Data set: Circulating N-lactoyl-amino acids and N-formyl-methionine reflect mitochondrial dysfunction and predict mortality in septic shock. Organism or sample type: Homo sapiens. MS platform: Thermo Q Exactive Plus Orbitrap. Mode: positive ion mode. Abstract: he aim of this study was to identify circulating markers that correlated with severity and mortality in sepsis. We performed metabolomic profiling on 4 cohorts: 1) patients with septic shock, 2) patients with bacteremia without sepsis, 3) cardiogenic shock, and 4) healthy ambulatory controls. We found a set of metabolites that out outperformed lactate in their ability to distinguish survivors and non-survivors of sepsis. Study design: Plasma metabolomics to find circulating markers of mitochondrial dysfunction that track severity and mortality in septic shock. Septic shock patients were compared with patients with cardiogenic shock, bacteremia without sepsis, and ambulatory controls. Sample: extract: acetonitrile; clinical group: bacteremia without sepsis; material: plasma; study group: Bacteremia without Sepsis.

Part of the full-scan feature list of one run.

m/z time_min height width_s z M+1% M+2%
515.101 8.28 4.0e4 17 - - -
102.091 8.30 7.7e5 22 - - -
175.095 8.30 7.6e4 22 - - -
175.043 8.30 7.1e4 7 - - -
117.102 8.30 6.7e4 29 - - -
492.114 8.32 1.6e5 21 - - -
133.093 8.32 8.9e4 6 - - -
507.126 8.32 3.5e4 15 - - -
114.092 8.36 5.0e5 347 - - -
114.066 8.36 1.9e5 200 - - -
514.097 8.36 1.6e5 34 - - -
116.067 8.36 8.3e4 19 - - -
116.067 8.36 7.1e4 32 - - -
118.075 8.36 6.5e4 43 - - -
175.086 8.36 4.5e4 9 - - -
163.108 8.36 4.4e4 35 - - -
130.082 8.36 2.9e4 8 - - -
80.050 8.38 3.7e5 22 - - -
144.982 8.38 2.4e5 208 - - -
133.092 8.38 1.0e5 25 - - -
117.068 8.38 5.4e4 32 - - -
315.069 8.38 4.0e4 11 - - -
126.091 8.38 3.8e4 24 - - -
522.063 8.38 3.0e4 35 - - -
178.059 8.44 3.1e4 31 - - -
132.077 8.49 3.7e4 17 - - -
133.092 8.51 7.9e4 32 - - -
478.099 8.51 5.0e4 71 - - -
160.902 8.51 3.8e4 55 - - -
128.954 8.53 7.3e5 25 - - -
110.071 8.53 3.6e5 132 - - -
144.928 8.53 2.7e5 210 - - -
116.067 8.53 5.3e4 18 - - -
186.912 8.53 5.3e4 55 - - -
133.093 8.53 4.9e4 28 - - -
176.141 8.55 6.3e4 13 - - -
197.126 8.57 3.7e4 9 - - -
175.138 8.59 5.6e4 14 - - -
130.123 8.61 6.1e4 13 - - -
168.946 8.61 5.6e4 50 - - -
